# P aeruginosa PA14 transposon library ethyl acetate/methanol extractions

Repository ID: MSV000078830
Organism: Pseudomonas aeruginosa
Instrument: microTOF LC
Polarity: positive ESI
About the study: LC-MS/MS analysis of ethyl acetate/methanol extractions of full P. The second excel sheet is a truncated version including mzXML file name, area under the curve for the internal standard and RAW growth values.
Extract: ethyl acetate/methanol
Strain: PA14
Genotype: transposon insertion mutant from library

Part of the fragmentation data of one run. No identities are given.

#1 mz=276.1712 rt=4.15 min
over 40% | 175.0649 274.1840
10 to 40% | 146.0649 159.0716 188.0730 189.0778 202.0899 273.2050
up to 10% | 147.0703 160.0777 172.0781 173.0809 176.0718 184.0752 186.0971 187.0958 217.1076 230.1335

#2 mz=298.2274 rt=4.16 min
over 40% | 159.0689 172.0776 296.2060
10 to 40% | 130.0646 144.0434 146.0623 147.0963 158.0617 160.0794 167.0651 173.0872 184.0731 186.0959 198.0900 227.1191
up to 10% | 177.0804 200.0808 208.0841

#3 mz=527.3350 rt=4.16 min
over 40% | 270.1886
10 to 40% | 211.1308 260.1723 271.1951
up to 10% | 185.0823 187.0995 239.0914 261.1748 268.1585 269.2021 272.1916 302.0986 327.1354 357.1873 381.2561

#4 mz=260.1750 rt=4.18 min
over 40% | 175.0670
10 to 40% | 146.0632 147.0713 176.0701 188.0736
up to 10% | 189.0790

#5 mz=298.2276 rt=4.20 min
over 40% | 159.0711 172.0778 296.2055
10 to 40% | 89.0393 130.0717 160.0711 173.0845 183.0757 184.0790 186.0921 199.0990 210.0911 223.9504
up to 10% | 123.1161 155.0756 163.0443 185.0868 214.1217

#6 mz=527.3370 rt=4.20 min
over 40% | 270.1879
10 to 40% | 271.1909 272.1998
up to 10% | 185.0836 187.0643 211.1349 258.1855 260.1771 268.1663 322.1966 357.1859

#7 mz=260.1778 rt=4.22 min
over 40% | 175.0661
10 to 40% | 146.0627 147.0710 176.0698 188.0739
up to 10% | 159.0694 186.0586 189.0786 258.1851

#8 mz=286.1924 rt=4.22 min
over 40% | 159.0704 172.0786 175.0658 184.0794 198.0951
10 to 40% | 146.0639 158.0620 160.0754 162.0572 173.0826 183.0710 185.0842 186.0681 188.0726 196.0799 199.0969 240.1432 284.2026

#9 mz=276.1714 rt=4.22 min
over 40% | 175.0652 274.1855
10 to 40% | 146.0636 147.0703 159.0714 188.0725 202.0890 273.2060
up to 10% | 130.0665 160.0725 172.0792 173.0807 176.0703 186.0944 189.0761 203.0946 230.1187

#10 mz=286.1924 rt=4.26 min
over 40% | 159.0695 184.0768 198.0948
10 to 40% | 146.0623 158.0634 160.0755 162.0577 172.0789 175.0655 176.0736 183.0706 185.0854 186.0637 188.0714 199.0942 212.1097 240.1411 284.2032

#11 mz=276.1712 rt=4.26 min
over 40% | 175.0667 274.1852
10 to 40% | 159.0709 188.0737 202.0877
up to 10% | 146.0610 147.0711 160.0708 173.0815 174.0569 176.0681 186.0936 189.0809 273.2092

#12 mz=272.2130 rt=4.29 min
over 40% | 159.0711 172.0788 184.0792 270.1893
10 to 40% | 160.0749 173.0847 185.0857 186.0936
up to 10% | 158.0610 168.0838 175.0658 198.0947

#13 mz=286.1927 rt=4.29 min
over 40% | 159.0706 172.0778 184.0780 198.0948
10 to 40% | 146.0605 158.0625 160.0752 162.0579 175.0663 176.0731 183.0727 185.0841 188.0724 212.1103 226.1242 240.1381 284.2016
up to 10% | 174.0568

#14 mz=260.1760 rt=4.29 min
over 40% | 175.0656 186.0579 258.1520
10 to 40% | 146.0627 147.0703 176.0689 187.0591 188.0728
up to 10% | 158.0607 174.0581 189.0795 200.0738 202.0867

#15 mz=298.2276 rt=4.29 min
over 40% | 159.0707 172.0793
10 to 40% | 158.0571 160.0781 162.0532 184.0779 185.0823 196.0779 200.1113 226.1213 296.2062
up to 10% | 138.0561 146.0623 173.0858 198.0906 211.1016 212.1122 271.1824

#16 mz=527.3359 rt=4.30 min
over 40% | 270.1891 272.2008
10 to 40% | 258.1544 271.1963 357.2015
up to 10% | 172.0842 175.0591 186.0983 198.0934 259.1705 260.1808 269.1708 273.2119 274.1715 316.3773 352.1277 380.2115 382.2621

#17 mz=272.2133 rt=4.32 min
over 40% | 159.0717 172.0790 184.0800 270.1901
10 to 40% | 160.0750 173.0845 185.0856 186.0921
up to 10% | 168.0841 175.0664 198.0942

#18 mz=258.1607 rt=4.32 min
over 40% | 175.0647 186.0577
10 to 40% | 146.0635 147.0695 187.0623 188.0742 202.0885
up to 10% | 174.0593 176.0704 189.0796 200.0766 201.0811

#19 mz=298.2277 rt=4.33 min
over 40% | 159.0713 172.0801
10 to 40% | 158.0614 160.0783 162.0531 173.0795 183.0708 184.0819 186.0987 198.0947 228.1384 296.2054
up to 10% | 93.0776 116.0496 131.0769 197.0809 216.1038 233.0941

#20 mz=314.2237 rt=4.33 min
over 40% | 159.0709 188.0710 198.0933
10 to 40% | 67.0558 140.9846 145.0549 146.0644 158.0617 173.0963 175.0697 184.0813 186.0714 225.0998 245.1074 263.1191 296.1985 298.2194 312.1964

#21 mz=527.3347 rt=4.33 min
over 40% | 270.1902 272.2028
10 to 40% | 159.0649 187.0646 211.1332 271.1918 286.1818 357.1865 381.2652
up to 10% | 114.1010 133.0878 224.2370 255.2081 256.1967 258.1422 273.2073 378.2378 380.3730

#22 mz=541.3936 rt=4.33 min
over 40% | 270.1883 272.2049
10 to 40% | 271.1929
up to 10% | 159.0751 273.2110 286.1820

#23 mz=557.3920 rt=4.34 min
over 40% | 270.1866 272.2032 286.1826 288.2021
10 to 40% | 271.1899 284.2009 287.1864
up to 10% | 172.0830 199.1083 213.1345 268.1678 274.1819 285.2091 289.2000 331.7978 339.1642

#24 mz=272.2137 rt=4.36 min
over 40% | 159.0722 172.0792 184.0792 270.1898
10 to 40% | 160.0750 173.0840 185.0861 186.0922
up to 10% | 158.0635 168.0842 175.0656 198.0938

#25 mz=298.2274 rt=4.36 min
over 40% | 159.0702 172.0772
10 to 40% | 160.0726 173.0853 174.0851 175.0629 210.1027 296.2018
up to 10% | 158.0618 171.0634 184.0805 185.0871 186.0908 188.0686 198.0858 212.1060 216.1017 225.1066

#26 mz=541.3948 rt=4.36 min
over 40% | 270.1880 272.2021
10 to 40% | 271.1921 273.2063

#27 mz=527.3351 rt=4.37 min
over 40% | 270.1904 272.2032
10 to 40% | 185.0824 211.1317 271.1882 381.2693
up to 10% | 273.2035 288.1896 289.2003 294.0548 312.1777 339.1763 357.1838 382.2278 423.1701 525.3215

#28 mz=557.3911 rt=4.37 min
over 40% | 270.1888 272.2052 286.1826 288.1984
10 to 40% | 271.1877 273.2057
up to 10% | 159.0731 172.0803 260.1604 284.1986 287.1857 289.2016 292.1561 294.2188 313.2336 430.1478 472.0761 508.7692

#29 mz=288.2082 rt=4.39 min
over 40% | 159.0710 286.1837
10 to 40% | 158.0624 162.0584 172.0775 175.0643 184.0778 186.0908 198.0933
up to 10% | 146.0625 160.0749 173.0814 176.0726 183.0703 188.0740 200.1082 212.1081 270.1886

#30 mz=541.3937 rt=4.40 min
over 40% | 270.1896 272.2048
10 to 40% | 271.1942 273.2086
up to 10% | 286.1844 288.1969

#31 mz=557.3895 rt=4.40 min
over 40% | 270.1894 272.2041 286.1827 288.1985
10 to 40% | 271.1943 273.2072 287.1879
up to 10% | 159.0697 172.0748 198.0933 199.1016 202.0964 275.1855 284.2007 285.2067 289.2050

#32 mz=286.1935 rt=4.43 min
over 40% | 159.0713 184.0779 198.0945
10 to 40% | 146.0631 158.0630 160.0766 162.0581 172.0791 175.0662 183.0719 185.0850 186.0853 199.1003 212.1080 226.1256 240.1409
up to 10% | 174.0595 188.0732

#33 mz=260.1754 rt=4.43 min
over 40% | 175.0654
10 to 40% | 146.0620 147.0702 176.0646 186.0563 188.0741 258.1577
up to 10% | 131.0697 134.0564 148.0712 158.0617 162.0532 187.0667 189.0786 200.0676 227.0327

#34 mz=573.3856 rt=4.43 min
over 40% | 286.1828
10 to 40% | 287.1895 288.1986
up to 10% | 289.2016 298.2264

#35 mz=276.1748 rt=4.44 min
over 40% | 175.0662 274.1861
up to 10% | 146.0634 147.0708 160.0725 176.0717 188.0737 273.2080

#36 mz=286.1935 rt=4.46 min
over 40% | 159.0711 184.0787 198.0945
10 to 40% | 146.0625 158.0627 160.0741 162.0583 172.0775 175.0650 176.0713 183.0709 185.0843 186.0824 199.0977 212.1091 226.1260 240.1414 284.2050

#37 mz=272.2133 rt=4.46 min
over 40% | 159.0711 172.0786 184.0788 270.1894
10 to 40% | 185.0858 186.0908
up to 10% | 160.0751 168.0832 173.0828 175.0660 198.0941

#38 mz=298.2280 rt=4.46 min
over 40% | 159.0702 172.0785
10 to 40% | 160.0744 173.0830 184.0792 186.0953 198.0943 296.2043
up to 10% | 130.0647 158.0603 161.0810 162.0638 177.0507 182.1029 200.1148 210.0901 212.1073 224.1075

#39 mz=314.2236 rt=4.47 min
over 40% | 159.0670 172.0777 175.0662 184.0788 198.0984
10 to 40% | 147.0777 158.0629 160.0796 162.0601 174.0571 176.0749 188.0711 189.0751 196.0827 202.0844 216.1039 224.1054 296.2031

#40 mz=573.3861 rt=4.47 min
over 40% | 286.1829 288.2001
10 to 40% | 272.1967 284.2025 287.1815 289.2011 298.2170
up to 10% | 159.0650 163.0691 189.0313 198.0986 271.1965 273.2069 285.2068 285.9663 299.2164 300.2184 391.1516

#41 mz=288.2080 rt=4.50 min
over 40% | 159.0709 175.0650 286.1852
10 to 40% | 146.0629 147.0697 158.0641 160.0720 162.0568 172.0783 176.0704 186.0898 188.0735 198.0934
up to 10% | 173.0851 174.0594 184.0762 185.0849 202.0892

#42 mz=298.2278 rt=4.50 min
over 40% | 159.0718 172.0791
10 to 40% | 160.0715 173.0848 186.0940 296.2028
up to 10% | 158.0571 161.0808 183.0689 184.0757 185.0824 198.0965 199.1000 200.1087 210.0898 212.1091 216.1015 228.1365

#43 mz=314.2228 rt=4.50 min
over 40% | 158.0616 159.0698 172.0791 175.0707 198.0917
10 to 40% | 160.0732 173.0820 174.0568 183.0672 184.0749 185.0833 187.0993 196.0788 211.0921 216.0976 272.1696 296.1967 312.2067

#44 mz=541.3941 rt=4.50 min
over 40% | 270.1893 272.2041
10 to 40% | 271.1911
up to 10% | 273.2051

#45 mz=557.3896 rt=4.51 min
over 40% | 270.1887 272.2027 288.1986
10 to 40% | 271.1916 273.2112 284.2030 285.2095 286.1856
up to 10% | 159.0706 160.0632 172.0926 287.1969 289.1968

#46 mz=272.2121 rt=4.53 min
over 40% | 159.0719 172.0791 184.0792 270.1894
10 to 40% | 160.0751 173.0837 185.0856
up to 10% | 158.0627 168.0835 186.0927 198.0930

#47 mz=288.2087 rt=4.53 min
over 40% | 159.0704 175.0652 186.0877
10 to 40% | 146.0623 147.0726 158.0631 160.0733 162.0567 172.0765 176.0730 188.0719 286.1855
up to 10% | 144.0512 187.0918 189.0780 202.0845 214.1272 270.1906

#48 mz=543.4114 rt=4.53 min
over 40% | 272.2047
10 to 40% | 270.1884 273.2066
up to 10% | 271.1910

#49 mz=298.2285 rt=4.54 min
over 40% | 159.0699 172.0792
10 to 40% | 158.0620 160.0748 173.0817 184.0789 198.0927 296.2007
up to 10% | 130.0747 145.0530 146.0592 174.0911 183.0711 186.0887 199.1051 210.0917 212.1067 226.1305

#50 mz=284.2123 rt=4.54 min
over 40% | 159.0709 175.0668 186.0571
10 to 40% | 146.0617 158.0631 160.0734 172.0793 174.0602 184.0831 188.0705 198.0955 200.0699 202.0925
up to 10% | 144.0891 176.0639 187.0676 201.0850 228.1402

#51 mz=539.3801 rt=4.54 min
over 40% | 270.1877 272.2023
10 to 40% | 271.1891
up to 10% | 273.2018

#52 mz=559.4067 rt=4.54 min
over 40% | 272.2033
10 to 40% | 270.1872 288.1981
up to 10% | 271.1920 273.2060 289.2007

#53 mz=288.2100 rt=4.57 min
over 40% | 159.0715
10 to 40% | 162.0579 172.0784 175.0656 186.0928
up to 10% | 146.0616 147.0695 158.0632 160.0739 173.0849 176.0707 187.0954 188.0741 200.1072 214.1249 270.1890 286.1876

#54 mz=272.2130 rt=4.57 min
over 40% | 159.0706 172.0784 270.1885
10 to 40% | 160.0734 173.0839 184.0785 185.0864
up to 10% | 130.0657 145.0534 158.0622 168.0832 175.0638 186.0807

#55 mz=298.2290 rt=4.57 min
over 40% | 159.0708 172.0784
10 to 40% | 173.0849 184.0796 296.2032
up to 10% | 158.0634 160.0763 175.0655 185.0854 186.0933 198.0942 199.0985 200.1079 210.0922 212.1101

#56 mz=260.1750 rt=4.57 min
over 40% | 175.0642 188.0717
10 to 40% | 146.0626 147.0690 148.0796 186.0619 258.1530
up to 10% | 93.0591 118.0992 133.0545 159.0386 160.0713 162.0804 174.0653 176.0687 187.0645 189.0751 202.0872

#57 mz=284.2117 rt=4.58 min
over 40% | 159.0719 175.0650 186.0601
10 to 40% | 146.0626 162.0593 172.0774 174.0590 184.0802 188.0722 200.0759
up to 10% | 130.0686 147.0690 176.0693 185.0875 187.0618 198.0939 202.0905 203.0337

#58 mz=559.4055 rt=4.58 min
over 40% | 270.1877 272.2033 288.1981
10 to 40% | 273.2061 289.1985
up to 10% | 160.0794 172.0780 184.0777 186.0981 192.0665 217.1544 269.2133 271.1888 274.1871 286.2109 287.1574 298.2150 299.2155

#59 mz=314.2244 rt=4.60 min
over 40% | 159.0710 172.0780 184.0769
10 to 40% | 146.0629 158.0619 160.0753 162.0583 173.0838 174.0586 175.0641 176.0670 183.0684 185.0878 188.0729 198.0925 212.1098 216.1017 296.2032

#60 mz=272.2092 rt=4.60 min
over 40% | 159.0712 172.0783 184.0793 186.0607 270.1857
10 to 40% | 147.0692 168.0880 185.0853 188.0722
up to 10% | 146.0624 160.0721 173.0878 175.0634 187.0595 189.0835 198.0930 201.0825 217.0979
